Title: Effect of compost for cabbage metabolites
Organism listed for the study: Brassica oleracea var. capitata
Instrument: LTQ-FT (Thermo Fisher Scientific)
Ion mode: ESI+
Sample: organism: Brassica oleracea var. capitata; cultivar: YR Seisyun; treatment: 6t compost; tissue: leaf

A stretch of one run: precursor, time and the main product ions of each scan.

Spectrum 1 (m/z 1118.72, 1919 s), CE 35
679.70 = 100
700.36 = 31
711.37 = 18
867.26 = 59
868.47 = 46
948.56 = 27
956.47 = 19
964.49 = 12
980.32 = 68
1060.68 = 57
1091.58 = 79
1099.91 = 14

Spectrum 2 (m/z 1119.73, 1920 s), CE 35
486.48 = 15
601.28 = 15
608.05 = 78
614.53 = 64
653.20 = 14
762.07 = 42
810.81 = 19
891.74 = 53
893.47 = 100
909.56 = 19
910.97 = 18
962.24 = 15
963.39 = 20
1008.55 = 50
1059.85 = 34
1061.31 = 64
1087.66 = 98
1101.54 = 78

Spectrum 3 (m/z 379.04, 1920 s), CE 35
310.05 = 38
310.95 = 100

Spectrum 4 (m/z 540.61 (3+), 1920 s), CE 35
440.16 = 4
491.52 = 30
510.14 = 4
517.31 = 3
736.68 = 100

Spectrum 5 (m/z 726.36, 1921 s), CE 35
283.12 = 11
333.27 = 7
335.27 = 11
336.29 = 8
371.21 = 7
388.83 = 11
417.10 = 19
488.47 = 6
503.99 = 6
543.33 = 30
569.11 = 8
573.41 = 11
578.72 = 10
588.29 = 6
590.50 = 6
595.90 = 14
596.73 = 28
609.32 = 53
610.72 = 28
612.58 = 9
613.69 = 100
614.35 = 8
622.84 = 21
627.41 = 75
628.39 = 21
629.12 = 7
634.49 = 7
645.80 = 6
661.33 = 16
684.97 = 7
692.25 = 6
706.14 = 12
707.41 = 13
708.48 = 59
711.46 = 6
714.66 = 36

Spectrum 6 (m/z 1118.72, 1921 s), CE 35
527.40 = 33
583.09 = 13
615.55 = 63
648.08 = 100
682.50 = 11
840.30 = 65
874.83 = 32
1053.54 = 94

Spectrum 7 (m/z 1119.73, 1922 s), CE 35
486.02 = 34
632.27 = 34
668.40 = 14
670.22 = 49
747.53 = 7
768.68 = 8
841.74 = 13
899.36 = 34
901.45 = 20
922.72 = 10
989.28 = 34
1005.88 = 27
1021.75 = 100
1022.51 = 79
1060.15 = 47
1066.10 = 38
1073.41 = 18
1078.32 = 37
1086.53 = 23
1087.61 = 34
1092.21 = 76

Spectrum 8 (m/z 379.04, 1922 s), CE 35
309.94 = 30
310.91 = 100

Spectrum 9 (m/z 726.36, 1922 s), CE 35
241.43 = 10
295.18 = 25
333.10 = 6
333.90 = 15
428.40 = 5
431.39 = 18
455.38 = 8
459.42 = 8
466.28 = 7
470.17 = 15
486.99 = 8
509.45 = 8
523.54 = 20
546.17 = 20
552.17 = 14
553.73 = 5
556.81 = 7
563.65 = 13
595.32 = 5
596.58 = 14
606.70 = 5
608.92 = 36
609.56 = 20
613.20 = 96
614.34 = 6
627.36 = 100
628.33 = 32
646.55 = 9
663.44 = 13
666.10 = 7
681.24 = 32
689.27 = 8
690.59 = 8
706.80 = 21
708.14 = 19
709.10 = 26

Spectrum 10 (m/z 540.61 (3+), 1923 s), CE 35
268.38 = 21
282.12 = 6
299.25 = 24
310.11 = 10
327.54 = 13
328.91 = 7
339.47 = 24
380.02 = 11
395.36 = 15
406.91 = 33
428.16 = 7
434.53 = 7
441.15 = 25
448.99 = 15
476.43 = 18
480.83 = 22
484.54 = 29
490.15 = 8
492.00 = 4
495.28 = 20
505.95 = 100
513.01 = 26
519.62 = 37
522.37 = 7
526.35 = 12
619.47 = 21

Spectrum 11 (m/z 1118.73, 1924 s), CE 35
486.62 = 41
556.59 = 49
578.88 = 33
710.46 = 7
718.44 = 29
873.63 = 22
987.18 = 17
1061.31 = 37
1087.23 = 100

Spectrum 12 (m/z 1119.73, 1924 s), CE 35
519.42 = 10
638.40 = 30
650.44 = 7
791.58 = 5
837.54 = 28
986.85 = 100
991.57 = 28
1006.92 = 20
1008.32 = 9
1053.09 = 28
1083.30 = 39
1105.50 = 69

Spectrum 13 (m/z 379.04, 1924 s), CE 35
310.05 = 41
310.98 = 100

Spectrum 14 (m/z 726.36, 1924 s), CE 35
273.30 = 5
276.97 = 6
307.35 = 6
333.28 = 18
341.41 = 7
343.15 = 13
407.09 = 12
448.23 = 7
461.26 = 9
483.05 = 16
486.85 = 17
487.50 = 17
499.14 = 7
514.17 = 14
524.34 = 15
528.41 = 6
531.84 = 9
577.43 = 10
591.77 = 14
594.42 = 5
596.24 = 80
597.66 = 6
608.43 = 6
609.44 = 62
613.24 = 86
627.28 = 100
628.60 = 23
645.32 = 16
652.84 = 14
672.13 = 5
681.21 = 10
694.58 = 7
705.81 = 5
707.24 = 5
708.47 = 33
709.38 = 25

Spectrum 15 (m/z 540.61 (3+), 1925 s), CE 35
182.92 = 20
205.09 = 4
227.28 = 6
273.49 = 18
309.75 = 18
328.56 = 12
430.16 = 19
448.24 = 22
485.39 = 5
492.73 = 10
494.15 = 10
496.08 = 66
497.79 = 66
508.27 = 6
522.06 = 100
523.25 = 16
577.64 = 23
736.51 = 35

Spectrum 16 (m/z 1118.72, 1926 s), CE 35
485.39 = 88
592.30 = 9
637.67 = 15
809.27 = 23
956.31 = 88
1006.73 = 28
1082.45 = 100

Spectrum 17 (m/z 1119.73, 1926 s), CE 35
471.15 = 8
499.36 = 6
654.52 = 11
681.85 = 25
683.41 = 7
711.00 = 8
774.42 = 11
778.04 = 36
794.29 = 9
811.18 = 85
875.09 = 12
957.20 = 34
976.39 = 12
983.15 = 61
1031.60 = 50
1073.51 = 16
1091.57 = 11
1093.81 = 20
1101.03 = 100

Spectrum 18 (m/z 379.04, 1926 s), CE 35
310.01 = 30
310.99 = 100

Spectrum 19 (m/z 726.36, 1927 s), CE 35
249.64 = 16
321.36 = 7
335.28 = 8
336.29 = 12
371.25 = 16
401.13 = 14
419.32 = 11
459.92 = 8
467.20 = 7
526.61 = 8
540.29 = 9
554.42 = 13
565.31 = 15
596.37 = 17
601.26 = 8
608.33 = 44
609.25 = 74
610.99 = 7
611.86 = 8
613.45 = 100
614.39 = 40
622.61 = 10
627.34 = 76
628.38 = 25
629.11 = 15
646.49 = 13
670.36 = 9
676.89 = 19
679.54 = 7
680.37 = 20
683.38 = 15
686.43 = 9
706.25 = 16
707.65 = 52
708.53 = 46
711.59 = 7

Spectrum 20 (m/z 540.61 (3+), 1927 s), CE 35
178.24 = 17
210.25 = 8
232.23 = 20
253.34 = 10
302.43 = 26
314.31 = 12
327.25 = 51
357.27 = 10
369.21 = 11
397.08 = 12
413.04 = 39
415.32 = 34
439.77 = 14
472.30 = 11
475.01 = 47
485.89 = 39
491.54 = 41
497.33 = 15
503.79 = 19
512.43 = 17
520.62 = 25
522.38 = 37
524.44 = 26
525.56 = 49
736.19 = 100

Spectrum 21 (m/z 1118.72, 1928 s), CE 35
492.38 = 22
681.54 = 4
686.71 = 3
765.24 = 14
792.69 = 26
793.38 = 50
794.45 = 82
821.57 = 28
920.23 = 17
938.20 = 17
954.54 = 12
956.12 = 100
986.47 = 18
1082.50 = 32
1091.67 = 11
1100.56 = 31

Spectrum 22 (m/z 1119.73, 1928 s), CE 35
538.52 = 66
648.42 = 35
685.32 = 52
694.35 = 19
706.46 = 11
780.46 = 42
795.38 = 43
810.37 = 79
835.73 = 66
877.08 = 27
956.40 = 52
957.33 = 100
963.49 = 9
989.87 = 39
1033.81 = 59
1065.91 = 9
1086.95 = 48
1101.57 = 81

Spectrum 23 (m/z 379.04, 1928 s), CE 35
309.96 = 32
310.96 = 100

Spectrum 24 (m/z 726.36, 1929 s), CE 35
274.39 = 10
281.13 = 9
295.16 = 21
318.55 = 10
346.36 = 15
371.41 = 14
373.58 = 6
415.34 = 27
417.25 = 24
439.27 = 6
445.01 = 9
451.62 = 8
465.86 = 11
470.43 = 8
487.10 = 22
563.04 = 9
564.05 = 7
573.40 = 10
581.39 = 8
584.43 = 7
589.01 = 10
590.31 = 13
596.29 = 37
608.41 = 14
609.49 = 47
613.62 = 100
614.51 = 14
626.11 = 10
627.32 = 99
628.38 = 32
683.35 = 20
684.95 = 17
694.97 = 11
707.08 = 6
707.72 = 7
708.36 = 36

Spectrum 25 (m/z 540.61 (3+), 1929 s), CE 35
184.44 = 10
197.00 = 8
209.05 = 9
302.37 = 13
309.18 = 25
377.93 = 21
386.46 = 13
404.40 = 26
406.23 = 30
415.98 = 25
441.24 = 32
462.35 = 29
468.38 = 21
472.95 = 5
477.22 = 33
478.55 = 43
486.53 = 7
494.07 = 7
497.27 = 6
497.98 = 72
521.66 = 10
522.43 = 100
523.15 = 35
526.32 = 13
540.35 = 22
625.50 = 13
736.00 = 10

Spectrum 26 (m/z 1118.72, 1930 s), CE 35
384.57 = 6
605.37 = 30
672.48 = 8
703.36 = 8
792.24 = 33
793.13 = 21
794.31 = 100
818.79 = 7
836.14 = 9
882.03 = 8
918.53 = 5
920.54 = 16
938.65 = 13
955.03 = 4
956.34 = 60
957.04 = 6
998.31 = 6
1020.65 = 8
1053.31 = 10
1064.59 = 8
1080.53 = 13

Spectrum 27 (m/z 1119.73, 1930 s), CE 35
347.51 = 9
618.28 = 17
704.55 = 9
705.85 = 22
732.93 = 17
782.41 = 6
792.64 = 16
795.16 = 65
810.67 = 19
885.62 = 19
903.66 = 12
936.85 = 11
948.28 = 18
951.41 = 6
952.65 = 41
955.31 = 34
956.33 = 49
957.22 = 100
962.85 = 4
971.43 = 28
988.59 = 14
1008.76 = 10
1082.91 = 11

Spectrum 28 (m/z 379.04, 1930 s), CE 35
310.01 = 32
310.97 = 100

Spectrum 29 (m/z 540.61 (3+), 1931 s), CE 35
232.27 = 16
257.21 = 7
297.48 = 12
309.58 = 5
327.31 = 11
341.18 = 21
343.17 = 8
356.62 = 6
377.90 = 12
379.53 = 7
397.51 = 5
420.03 = 20
423.23 = 6
430.30 = 14
441.35 = 24
444.09 = 26
467.29 = 33
486.75 = 10
488.43 = 12
512.21 = 9
520.81 = 14
522.41 = 100
523.24 = 49
524.32 = 18
561.16 = 12
728.10 = 39
736.49 = 16

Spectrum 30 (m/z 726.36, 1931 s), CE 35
333.07 = 8
341.37 = 10
361.16 = 3
415.24 = 8
416.30 = 8
431.16 = 4
514.29 = 20
527.26 = 8
534.37 = 9
536.45 = 11
562.17 = 9
564.31 = 7
588.02 = 9
590.40 = 14
591.67 = 4
609.32 = 57
610.22 = 4
612.93 = 37
613.64 = 29
614.49 = 9
627.51 = 26
644.49 = 15
645.92 = 10
648.57 = 6
652.85 = 13
666.55 = 18
679.69 = 9
685.35 = 4
690.23 = 4
696.23 = 9
698.49 = 11
704.35 = 7
707.25 = 22
708.04 = 100
708.74 = 21
711.57 = 12

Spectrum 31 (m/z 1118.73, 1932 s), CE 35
379.41 = 3
671.99 = 4
673.37 = 8
689.20 = 4
703.44 = 3
705.24 = 5
706.05 = 3
729.19 = 11
745.58 = 4
791.81 = 3
792.76 = 6
793.63 = 17
794.43 = 54
813.52 = 5
818.47 = 3
836.18 = 8
908.28 = 3
920.47 = 10
954.50 = 7
955.49 = 13
956.41 = 100
998.41 = 8
1046.28 = 4
1060.83 = 4
1064.76 = 6
1082.66 = 10
1100.22 = 3

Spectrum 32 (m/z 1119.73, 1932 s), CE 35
550.37 = 10
705.28 = 13
729.64 = 11
762.86 = 15
792.27 = 4
793.26 = 7
794.13 = 10
794.98 = 7
795.59 = 57
822.03 = 15
830.50 = 10
834.90 = 16
841.34 = 5
873.22 = 7
919.44 = 9
921.41 = 9
927.58 = 4
938.51 = 5
955.35 = 25
957.28 = 100
962.75 = 7
1009.20 = 15
1042.68 = 6
1083.43 = 7
1101.68 = 5

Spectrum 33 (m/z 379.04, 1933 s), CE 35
310.07 = 40
310.97 = 100

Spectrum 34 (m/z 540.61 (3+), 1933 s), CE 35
169.13 = 4
186.92 = 3
379.42 = 12
399.28 = 12
456.31 = 3
482.22 = 4
483.44 = 15
484.27 = 17
491.50 = 38
494.15 = 6
495.30 = 7
509.88 = 17
520.23 = 3
522.32 = 21
523.15 = 5
524.34 = 35
525.99 = 58
531.65 = 18
555.61 = 10
560.06 = 13
680.40 = 19
736.75 = 100
740.11 = 5
1194.48 = 12
1300.61 = 12

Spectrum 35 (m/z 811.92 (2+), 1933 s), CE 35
665.78 = 3
666.40 = 12
667.00 = 8
671.92 = 4
680.19 = 55
680.91 = 34
681.56 = 8
722.79 = 13
723.45 = 9
728.10 = 7
736.76 = 100
737.49 = 93
780.30 = 3
788.68 = 42
789.75 = 4
793.79 = 15
794.56 = 6
802.43 = 8
994.43 = 4
995.51 = 5
996.40 = 3
1065.44 = 5
1066.54 = 10
1067.49 = 5
1164.56 = 11
1165.56 = 21
1166.59 = 13
1167.64 = 3
1221.82 = 6
1222.68 = 7
1223.58 = 6

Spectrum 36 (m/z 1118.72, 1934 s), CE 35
589.38 = 3
792.32 = 5
793.46 = 26
794.40 = 46
818.37 = 8
831.87 = 5
883.44 = 5
902.40 = 7
919.66 = 6
920.51 = 4
955.46 = 16
956.30 = 100
980.10 = 4
1078.48 = 3

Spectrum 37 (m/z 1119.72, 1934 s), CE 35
588.69 = 5
592.39 = 5
654.36 = 5
672.48 = 3
703.29 = 5
706.47 = 9
745.30 = 4
777.57 = 4
793.45 = 8
794.28 = 8
795.28 = 36
817.62 = 4
877.48 = 5
882.60 = 6
921.38 = 4
954.30 = 8
955.67 = 8
957.19 = 100
963.48 = 3
1055.76 = 4
1100.86 = 6

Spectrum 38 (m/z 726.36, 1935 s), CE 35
291.03 = 7
307.45 = 4
322.97 = 8
333.40 = 18
427.17 = 5
433.65 = 8
447.31 = 4
469.01 = 3
514.44 = 4
540.02 = 5
549.02 = 3
564.19 = 5
565.41 = 8
570.35 = 7
578.13 = 5
583.53 = 8
596.61 = 10
607.98 = 10
609.13 = 25
609.81 = 8
613.42 = 64
614.73 = 11
618.30 = 6
621.34 = 5
627.31 = 100
628.41 = 17
643.89 = 10
652.05 = 5
670.44 = 15
680.36 = 3
685.42 = 15
704.21 = 5
707.42 = 17
708.51 = 32

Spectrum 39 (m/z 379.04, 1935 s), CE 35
310.06 = 43
311.05 = 100

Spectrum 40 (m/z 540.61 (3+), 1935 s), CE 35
173.10 = 8
183.26 = 23
225.22 = 6
254.34 = 9
356.23 = 21
358.50 = 12
361.31 = 13
396.31 = 29
399.55 = 11
413.44 = 16
419.13 = 7
475.85 = 16
483.49 = 8
494.14 = 47
509.22 = 23
518.70 = 29
522.80 = 71
524.36 = 47
526.46 = 24
531.47 = 80
626.46 = 15
736.79 = 100
807.63 = 39
